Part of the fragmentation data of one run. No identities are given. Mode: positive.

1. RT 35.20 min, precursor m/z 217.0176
<mz_values>85.044 89.056 111.105 114.133 115.121 121.039 129.006 155.062 157.117 158.025 173.147 174.992 176.023 189.233 193.947 198.225 199.142</mz_values>
<intensity_values>35 36 55 92 141 39 79 247 1000 73 156 61 91 90 35 159 346</intensity_values>

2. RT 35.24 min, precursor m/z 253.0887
<mz_values>59.050 85.121 103.067 119.113 138.038 151.192 169.040 175.072 179.137 192.951 194.118 195.034 196.222 207.223 211.095 217.126 235.222 236.177</mz_values>
<intensity_values>281 48 35 40 79 63 65 79 100 340 61 519 186 74 500 328 1000 47</intensity_values>

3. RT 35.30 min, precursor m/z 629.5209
<mz_values>363.275 431.337 432.340 461.336 462.338 475.399 476.403 487.400 488.404 517.398 518.401 543.463 544.466 556.467 557.478 614.498 615.503 629.523</mz_values>
<intensity_values>13 124 47 17 9 96 44 17 9 209 112 46 26 9 13 11 8 1000</intensity_values>

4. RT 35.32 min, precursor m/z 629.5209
<mz_values>364.284 431.359 432.353 461.360 462.380 475.442 476.430 487.424 488.436 517.436 518.428 543.491 544.491</mz_values>
<intensity_values>53 291 156 68 37 112 63 105 65 1000 656 172 111</intensity_values>

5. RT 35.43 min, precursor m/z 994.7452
<mz_values>277.254 278.318 295.244 296.260 351.330 352.391 516.516 517.455 518.528 534.556 536.510 537.579 628.602 629.622 645.609 646.700 647.621 923.872</mz_values>
<intensity_values>792 547 702 392 266 370 253 273 294 238 288 333 731 613 243 673 1000 246</intensity_values>

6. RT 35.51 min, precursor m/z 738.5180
<mz_values>184.009 185.090 185.998 720.668</mz_values>
<intensity_values>1000 296 117 53</intensity_values>

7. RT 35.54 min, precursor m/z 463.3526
<mz_values>123.040 154.953 221.153 235.132 317.208 341.354 377.285 379.240 387.321 403.287 405.395 407.418 417.437 427.442 435.429 444.358 445.431 446.276</mz_values>
<intensity_values>34 82 41 63 31 37 40 36 37 270 114 46 50 98 35 147 1000 380</intensity_values>

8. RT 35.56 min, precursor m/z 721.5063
<mz_values>184.106 353.184 417.494 437.278 465.395 533.476 606.781 623.708 636.066 637.179 659.746 661.576 673.737 677.221 685.621 703.316 704.497 712.517</mz_values>
<intensity_values>423 597 191 281 249 212 965 220 453 679 275 466 192 408 191 925 1000 282</intensity_values>

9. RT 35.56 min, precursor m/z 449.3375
<mz_values>95.085 103.892 109.101 123.117 128.954 137.132 151.149 165.163 206.977 212.139 349.794 431.391</mz_values>
<intensity_values>646 296 1000 995 722 417 407 459 367 269 280 740</intensity_values>

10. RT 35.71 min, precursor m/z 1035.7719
<mz_values>575.920 686.747 708.028 716.524 837.536 881.666 950.572 951.591 962.845 975.671 976.608 994.340 997.873 998.759 999.620 1000.599 1013.906 1017.966</mz_values>
<intensity_values>325 564 413 284 322 293 521 724 355 364 856 823 618 408 395 292 788 1000</intensity_values>

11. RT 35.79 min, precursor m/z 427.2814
<mz_values>111.059 128.985 185.132 203.217 267.328 269.201 287.251 297.310 315.234 326.655 328.694 329.339 343.272 367.367 368.820 371.292 409.440 410.379</mz_values>
<intensity_values>131 148 189 75 121 1000 256 66 228 57 60 62 68 129 74 175 755 243</intensity_values>

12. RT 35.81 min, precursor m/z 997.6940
<mz_values>685.559 686.629 912.694</mz_values>
<intensity_values>1000 248 50</intensity_values>

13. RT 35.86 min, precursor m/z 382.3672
<mz_values>95.086 97.101 109.101 113.060 123.116 128.953 270.282 270.316 282.316 284.327 298.310 322.347 323.331 340.360 352.356 354.377 364.357 382.372</mz_values>
<intensity_values>85 48 64 77 71 55 40 69 639 40 141 767 463 40 83 81 310 1000</intensity_values>

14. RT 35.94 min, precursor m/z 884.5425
<mz_values>227.098 624.665 718.964 732.433 758.432 764.724 765.460 797.686 799.176 800.142 803.247 824.692 825.538 826.665 827.477 849.454 866.745 867.389</mz_values>
<intensity_values>305 748 265 376 332 369 316 787 861 449 288 356 1000 544 291 388 899 364</intensity_values>

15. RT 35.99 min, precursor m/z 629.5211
<mz_values>98.097 140.107 350.871 363.274 368.882 388.283 431.337 452.975 461.335 475.399 487.398 500.407 517.398 543.462 555.462 556.468 557.478 629.522</mz_values>
<intensity_values>29 55 56 160 53 73 865 92 64 480 72 47 570 188 37 28 50 1000</intensity_values>

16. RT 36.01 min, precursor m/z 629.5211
<mz_values>364.383 431.427 461.373 475.514 476.535 487.552 517.485 518.555 543.493 569.274 570.418 571.466 611.557 612.621</mz_values>
<intensity_values>41 257 60 98 39 77 1000 88 188 35 46 31 51 65</intensity_values>

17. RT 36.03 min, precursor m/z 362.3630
<mz_values>97.032 109.013 138.082 179.176 183.087 192.967 194.180 194.975 246.740 249.267 263.060 284.167 295.264 304.166 305.337 316.351 344.397 345.374</mz_values>
<intensity_values>86 69 88 71 44 58 70 41 77 39 59 39 75 70 45 99 296 1000</intensity_values>

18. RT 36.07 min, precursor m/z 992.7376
<mz_values>259.172 277.143 295.143 333.157 351.295 369.310 489.400 515.389 517.391 533.443 535.379 543.460 553.441 627.478 645.561 663.498 921.754 975.736</mz_values>
<intensity_values>143 571 597 182 410 187 170 323 239 213 343 171 130 969 1000 249 134 192</intensity_values>

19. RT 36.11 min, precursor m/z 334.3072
<mz_values>122.978 164.159 194.223 198.964 215.126 246.288 252.159 258.118 267.151 270.196 274.131 276.220 287.295 291.183 292.200 316.233 317.206 324.911</mz_values>
<intensity_values>359 193 129 292 148 155 172 268 224 112 166 163 149 163 115 1000 118 117</intensity_values>

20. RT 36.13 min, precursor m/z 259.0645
<mz_values>84.004 126.133 135.146 141.172 145.108 157.000 175.172 176.981 185.097 189.094 199.227 203.184 212.080 213.109 215.929 231.260 240.954 242.014</mz_values>
<intensity_values>32 42 293 79 121 158 107 313 148 73 55 306 137 155 426 303 1000 57</intensity_values>

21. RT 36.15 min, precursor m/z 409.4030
<mz_values>108.994 111.042 123.029 125.086 151.054 165.139 179.193 193.161 207.096 233.170 247.215 275.308 281.318 349.363 353.329 373.411 391.368 392.371</mz_values>
<intensity_values>128 61 168 76 146 69 77 100 56 74 56 53 59 116 62 251 1000 90</intensity_values>

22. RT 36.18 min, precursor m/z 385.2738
<mz_values>95.069 111.063 129.068 143.070 171.164 179.182 181.094 217.225 223.190 241.190 255.251 273.175 311.277 323.392 325.307 329.391 367.279 368.285</mz_values>
<intensity_values>96 57 71 88 62 70 59 87 72 142 161 109 103 302 163 154 1000 171</intensity_values>

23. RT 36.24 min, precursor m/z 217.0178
<mz_values>88.023 95.099 111.032 113.968 115.003 130.108 148.065 155.062 155.955 157.148 158.038 173.139 174.161 175.971 189.132 198.232 199.171</mz_values>
<intensity_values>31 31 80 40 37 44 49 148 35 1000 126 318 46 73 64 145 320</intensity_values>

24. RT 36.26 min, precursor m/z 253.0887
<mz_values>59.065 95.048 97.112 121.162 123.048 135.123 169.151 177.078 178.202 193.102 195.076 196.155 197.949 209.188 211.031 225.267 235.177 236.230</mz_values>
<intensity_values>184 36 60 36 47 36 69 88 52 387 645 142 38 38 248 64 1000 63</intensity_values>

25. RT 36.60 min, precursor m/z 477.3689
<mz_values>109.086 151.076 355.361 365.310 375.294 392.305 403.423 417.424 419.397 421.384 431.505 435.297 458.549 459.445 460.425 468.961</mz_values>
<intensity_values>88 85 41 31 48 51 58 101 89 118 39 47 138 1000 230 45</intensity_values>

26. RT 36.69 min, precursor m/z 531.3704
<mz_values>335.274 347.282 363.338 367.384 373.444 443.452 470.484 471.537 472.663 475.110 485.545 487.482 488.469 496.588 512.625 513.579 514.512 522.947</mz_values>
<intensity_values>63 115 77 67 63 127 134 233 91 180 86 424 208 87 178 1000 123 64</intensity_values>

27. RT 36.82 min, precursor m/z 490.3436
<mz_values>295.810 336.360 346.966 348.338 377.705 391.379 402.062 403.733 405.140 430.312 432.506 433.417 445.533 453.502 471.553 472.465 473.414 481.322</mz_values>
<intensity_values>153 935 256 103 132 183 382 94 104 116 187 104 171 139 170 1000 947 172</intensity_values>

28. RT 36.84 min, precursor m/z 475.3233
<mz_values>362.222 363.197 417.247 418.303 419.266</mz_values>
<intensity_values>127 119 99 682 1000</intensity_values>

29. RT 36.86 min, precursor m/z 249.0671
<mz_values>111.119 117.988 135.019 137.055 146.916 152.096 160.000 161.044 166.942 176.047 177.081 189.063 203.065 204.127 205.183 207.064 220.885 231.157</mz_values>
<intensity_values>59 56 156 120 78 101 44 287 105 528 68 129 68 180 63 205 54 1000</intensity_values>

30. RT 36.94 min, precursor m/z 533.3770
<mz_values>273.985 445.518 448.339 451.128 459.362 473.516 474.512 475.533 477.567 480.937 491.493 497.442 503.429 514.805 515.560 516.485 524.989</mz_values>
<intensity_values>31 42 33 35 123 1000 139 67 40 40 37 65 31 159 711 148 163</intensity_values>

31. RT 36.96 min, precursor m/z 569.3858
<mz_values>296.364 297.099 350.369 427.262 457.276 484.459 508.848 509.693 510.518 511.473 513.457 523.933 525.450 533.556 541.571 550.616 551.536 552.533</mz_values>
<intensity_values>83 85 83 135 171 236 196 331 101 158 655 108 120 128 87 450 1000 380</intensity_values>

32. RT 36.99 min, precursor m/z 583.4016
<mz_values>94.913 108.962 128.953 131.134 167.980 202.223 207.095 274.765 416.703 494.069 495.960 496.704 521.301 522.300 538.104 544.962 563.272 566.733</mz_values>
<intensity_values>45 49 141 47 163 54 49 58 62 53 56 61 88 1000 54 59 50 56</intensity_values>

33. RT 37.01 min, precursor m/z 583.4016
<mz_values>364.145 460.171 498.466 507.747 520.488 521.553 522.423 523.450 525.568 527.536 530.016 537.595 539.796 547.681 564.705 565.640 566.562 574.859</mz_values>
<intensity_values>65 55 49 85 76 84 1000 216 119 61 46 67 92 99 420 870 91 48</intensity_values>

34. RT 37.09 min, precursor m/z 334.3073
<mz_values>97.010 110.043 128.974 152.199 169.012 184.231 210.220 219.173 231.119 256.170 270.276 271.155 278.749 288.213 292.294 298.350 315.336 316.342</mz_values>
<intensity_values>163 64 163 130 57 68 164 52 86 93 119 79 57 137 200 97 163 1000</intensity_values>

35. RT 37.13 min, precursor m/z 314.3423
<mz_values>254.268 296.310</mz_values>
<intensity_values>1000 365</intensity_values>

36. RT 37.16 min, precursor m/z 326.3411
<mz_values>148.928 183.045 208.911 223.140 241.193 248.290 250.984 256.222 263.280 266.295 267.130 268.269 270.313 284.218 290.189 308.251 309.175 318.123</mz_values>
<intensity_values>55 56 124 75 137 62 147 141 90 115 145 79 219 116 171 1000 420 77</intensity_values>

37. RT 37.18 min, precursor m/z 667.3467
<mz_values>194.977 473.460 553.046 582.422 609.436 631.693 632.597 635.635 648.693 649.678 650.623 659.286</mz_values>
<intensity_values>1000 36 39 193 64 53 33 35 33 128 59 30</intensity_values>

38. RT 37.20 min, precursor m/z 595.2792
<mz_values>184.084 239.215 322.022 463.420 497.333 510.114 517.714 532.042 535.574 537.513 539.241 550.629 552.231 559.542 576.599 577.535 578.402 586.515</mz_values>
<intensity_values>65 733 671 50 65 107 41 52 84 137 127 37 47 92 213 673 1000 43</intensity_values>

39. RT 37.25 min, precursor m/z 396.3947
<mz_values>97.011 108.924 123.061 125.056 191.139 282.284 296.178 336.297 338.318 339.359 340.652 352.378 353.374 354.359 360.362 361.262 378.392 379.404</mz_values>
<intensity_values>51 58 41 59 40 56 46 66 167 42 40 96 46 101 108 80 1000 309</intensity_values>

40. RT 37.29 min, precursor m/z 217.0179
<mz_values>131.086 135.038 155.067 157.096 157.970 173.083 175.042 176.002 199.063</mz_values>
<intensity_values>36 61 181 1000 36 214 81 32 520</intensity_values>

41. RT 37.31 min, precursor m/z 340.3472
<mz_values>213.229 255.280 256.254 270.302 303.330 304.321 305.344 322.339 323.350</mz_values>
<intensity_values>33 30 40 30 39 188 485 317 1000</intensity_values>

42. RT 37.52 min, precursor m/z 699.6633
<mz_values>222.028 283.215 295.075 337.223 370.113 425.348 551.623 552.641 575.520 601.557 602.541 614.348 615.265 617.317 622.665 641.441 681.565 682.541</mz_values>
<intensity_values>240 327 218 283 431 297 303 233 490 1000 413 640 365 260 223 588 568 265</intensity_values>

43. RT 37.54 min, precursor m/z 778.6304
<mz_values>360.299 441.355 595.179 637.651 679.528 680.764 693.389 694.328 696.438 718.688 719.687 721.034 743.892 759.192 760.576</mz_values>
<intensity_values>32 1000 31 36 36 51 38 67 63 73 47 63 36 46 174</intensity_values>

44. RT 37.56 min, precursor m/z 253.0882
<mz_values>95.084 151.173 167.196 169.067 177.144 183.171 189.160 193.048 194.205 195.080 196.222 197.227 207.223 210.994 217.187 233.189 235.215 236.212</mz_values>
<intensity_values>68 93 67 93 69 86 79 528 104 1000 256 191 136 663 155 74 816 185</intensity_values>

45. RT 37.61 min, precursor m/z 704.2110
<mz_values>225.099 367.046 373.079 430.176 431.183 445.186 446.183 447.241 547.160 619.441 629.764 643.729 644.694 667.889 668.836 685.897 686.735 687.599</mz_values>
<intensity_values>287 335 567 328 1000 567 278 486 260 429 226 364 623 234 486 953 939 342</intensity_values>

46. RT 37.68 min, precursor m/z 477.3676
<mz_values>149.128 181.200 261.156 351.428 403.465 417.360 418.382 433.489 435.507 441.528 442.480 445.498 459.452 460.504</mz_values>
<intensity_values>41 34 39 31 35 139 73 33 62 47 53 64 1000 309</intensity_values>

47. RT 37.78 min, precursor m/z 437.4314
<mz_values>95.070 97.032 109.027 111.029 123.018 125.021 137.022 139.032 151.052 165.079 179.089 191.080 193.110 207.229 233.135 377.403 401.403 419.395</mz_values>
<intensity_values>415 344 881 577 718 574 566 214 1000 514 392 375 739 233 254 212 748 942</intensity_values>

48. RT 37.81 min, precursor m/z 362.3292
<mz_values>130.083 136.076 165.190 175.097 176.140 193.142 207.166 218.172 246.176 288.260 303.333 304.371 316.341 318.339 326.283 332.163 343.427 344.346</mz_values>
<intensity_values>94 82 62 236 114 101 68 69 82 88 280 99 174 83 83 64 64 1000</intensity_values>

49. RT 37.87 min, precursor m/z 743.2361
<mz_values>405.704 438.398 474.403 492.567 614.304 619.707 658.641 665.959 681.189 682.582 683.562 685.433 699.651 701.066 708.684 724.607 725.583 726.782</mz_values>
<intensity_values>207 154 145 143 150 135 405 203 139 175 956 155 1000 252 247 200 953 167</intensity_values>

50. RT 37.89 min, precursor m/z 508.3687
<mz_values>237.016 314.329 459.151 490.502 491.464</mz_values>
<intensity_values>215 1000 524 40 76</intensity_values>

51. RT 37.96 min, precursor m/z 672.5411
<mz_values>363.292 475.434 501.494 518.487 527.431 560.473 597.649 612.571 613.500 657.640</mz_values>
<intensity_values>51 444 87 42 35 1000 39 246 42 36</intensity_values>

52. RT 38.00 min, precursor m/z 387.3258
<mz_values>172.991 201.058 219.111 352.339 369.369 370.340</mz_values>
<intensity_values>86 1000 74 91 156 253</intensity_values>

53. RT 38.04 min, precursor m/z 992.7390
<mz_values>273.343 277.197 291.169 295.326 355.359 493.525 519.545 521.524 531.509 547.592 613.484 627.655 631.724 641.551 645.588 649.655 939.877 975.897</mz_values>
<intensity_values>338 357 606 337 294 368 335 380 295 233 361 366 1000 534 704 487 250 756</intensity_values>

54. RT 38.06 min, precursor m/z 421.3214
<mz_values>95.086 109.101 123.117 128.953 135.115 137.133 149.024 150.026 151.148 155.011 165.164 321.147 338.951 355.337 376.259 403.297 403.359 421.325</mz_values>
<intensity_values>164 254 216 178 114 158 325 323 159 200 106 124 237 179 176 189 226 1000</intensity_values>

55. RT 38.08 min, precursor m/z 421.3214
<mz_values>71.079 85.016 127.034 128.060 129.085 148.955 151.080 155.022 263.174 275.187 276.131 277.106 294.268 295.120 361.385 402.459 403.399 404.438</mz_values>
<intensity_values>144 263 690 503 99 92 118 102 95 357 658 650 271 211 155 97 1000 100</intensity_values>

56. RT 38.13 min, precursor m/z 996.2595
<mz_values>340.059 622.224 640.213 979.232</mz_values>
<intensity_values>141 1000 519 94</intensity_values>

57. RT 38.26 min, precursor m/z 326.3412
<mz_values>103.015 120.971 165.170 175.083 177.163 183.174 199.249 207.229 224.156 239.194 245.046 250.920 265.979 267.060 269.166 291.303 308.341 309.259</mz_values>
<intensity_values>80 80 81 219 79 86 73 93 109 74 80 606 76 332 109 120 1000 453</intensity_values>

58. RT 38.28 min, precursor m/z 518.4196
<mz_values>264.200 267.259 291.209 314.376 322.398 415.389 419.384 432.994 458.051 460.684 469.371 472.755 476.238 483.488 492.528 500.468 501.487 509.979</mz_values>
<intensity_values>226 76 144 94 67 89 424 162 224 100 84 79 94 178 81 1000 629 152</intensity_values>

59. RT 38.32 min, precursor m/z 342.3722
<mz_values>86.121 121.091 152.116 154.903 219.149 238.131 240.203 260.126 264.224 278.265 281.276 282.292 300.321 305.730 307.195 314.181 325.376 333.740</mz_values>
<intensity_values>342 87 117 104 88 110 161 109 132 75 129 183 268 100 81 83 1000 139</intensity_values>

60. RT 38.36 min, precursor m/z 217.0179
<mz_values>115.058 155.106 157.104 158.161 173.214 175.143 176.107 181.119 189.032 198.187 199.138 200.165</mz_values>
<intensity_values>87 361 1000 122 161 83 90 46 49 123 309 90</intensity_values>

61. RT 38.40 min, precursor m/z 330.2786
<mz_values>130.053 148.037 174.982 203.122 210.100 238.042 253.143 254.028 269.253 270.278 272.149 286.127 287.249 295.069 311.337 312.259 313.195 321.354</mz_values>
<intensity_values>142 129 112 146 122 161 99 350 126 1000 310 165 113 99 457 928 778 172</intensity_values>

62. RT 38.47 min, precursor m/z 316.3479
<mz_values>297.339 299.223</mz_values>
<intensity_values>1000 37</intensity_values>

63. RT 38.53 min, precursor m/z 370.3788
<mz_values>102.038 195.109 289.097 295.329 296.334 310.343 325.386 329.023 352.382 353.294</mz_values>
<intensity_values>41 41 33 41 35 46 97 141 1000 102</intensity_values>

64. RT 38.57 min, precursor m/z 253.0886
<mz_values>59.080 109.021 123.109 128.851 137.086 149.023 150.969 168.860 175.075 189.114 193.085 195.084 207.132 210.986 217.136 225.202 235.138 236.281</mz_values>
<intensity_values>116 44 52 43 48 39 131 131 79 36 389 386 76 783 100 112 1000 67</intensity_values>

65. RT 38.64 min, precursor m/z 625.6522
<mz_values>312.327 313.330 314.333</mz_values>
<intensity_values>553 1000 471</intensity_values>

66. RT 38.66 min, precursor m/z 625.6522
<mz_values>312.379 313.346 314.331</mz_values>
<intensity_values>522 1000 570</intensity_values>

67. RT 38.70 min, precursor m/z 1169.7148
<mz_values>815.915 933.099 945.781 983.717 989.673 1029.357 1084.728 1091.584 1101.703 1107.246 1108.408 1117.252 1120.511 1125.350 1135.675 1152.226 1152.961 1169.730</mz_values>
<intensity_values>114 131 129 204 115 245 270 151 243 252 311 283 119 260 116 1000 434 658</intensity_values>

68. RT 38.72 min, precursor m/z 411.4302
<mz_values>100.110 153.031 193.142 216.973 255.173 267.168 279.197 327.288 329.364 337.391 345.422 351.351 353.219 355.404 369.341 375.431 393.368 394.335</mz_values>
<intensity_values>112 49 49 472 52 46 67 58 69 55 130 135 63 70 123 81 1000 195</intensity_values>

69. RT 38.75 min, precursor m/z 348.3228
<mz_values>98.112 111.053 113.054 122.984 150.093 166.999 189.196 204.005 223.761 230.248 286.814 288.251 291.842 303.275 306.328 307.189 330.359 331.272</mz_values>
<intensity_values>134 118 180 154 255 93 142 98 172 229 165 606 139 182 299 263 1000 401</intensity_values>

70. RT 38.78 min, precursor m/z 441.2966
<mz_values>170.953 267.212 269.269 283.293 301.204 315.186 329.206 381.327 405.359 422.505 423.494 424.455</mz_values>
<intensity_values>66 46 31 31 52 1000 72 34 48 142 285 66</intensity_values>

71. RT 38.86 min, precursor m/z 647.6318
<mz_values>184.031 334.369 335.332 336.332 475.490 546.475 587.621 589.618 591.445 601.771 611.445 629.620 630.590</mz_values>
<intensity_values>70 505 1000 768 31 40 137 49 56 33 48 189 149</intensity_values>

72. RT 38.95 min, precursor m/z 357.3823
<mz_values>97.899 128.954 159.118 235.984 258.191 258.207 296.331 339.290 339.345 340.326 357.380</mz_values>
<intensity_values>54 181 47 56 43 49 96 59 879 108 1000</intensity_values>

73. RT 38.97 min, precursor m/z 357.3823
<mz_values>69.079 115.030 217.098 269.161 283.238 285.305 287.250 295.304 296.282 299.282 301.366 312.376 314.876 325.183 327.333 339.357 340.423 348.670</mz_values>
<intensity_values>42 65 45 39 70 74 39 52 82 47 90 392 38 66 80 1000 381 63</intensity_values>

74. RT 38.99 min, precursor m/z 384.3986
<mz_values>95.085 103.075 123.117 128.954 272.295 323.331 338.378 354.371 366.373</mz_values>
<intensity_values>45 225 41 92 52 1000 64 34 146</intensity_values>

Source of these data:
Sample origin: Homo sapiens
Instrument: LTQ Orbitrap Velos
Study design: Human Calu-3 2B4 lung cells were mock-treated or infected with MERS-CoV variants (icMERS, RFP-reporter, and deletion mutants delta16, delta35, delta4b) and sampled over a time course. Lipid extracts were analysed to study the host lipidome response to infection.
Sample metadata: treatment: MERS-CoV delta4b mutant infection; method: lipidomics, positive mode; time: 0 hours; material: Calu-3 2B4 cells
Project: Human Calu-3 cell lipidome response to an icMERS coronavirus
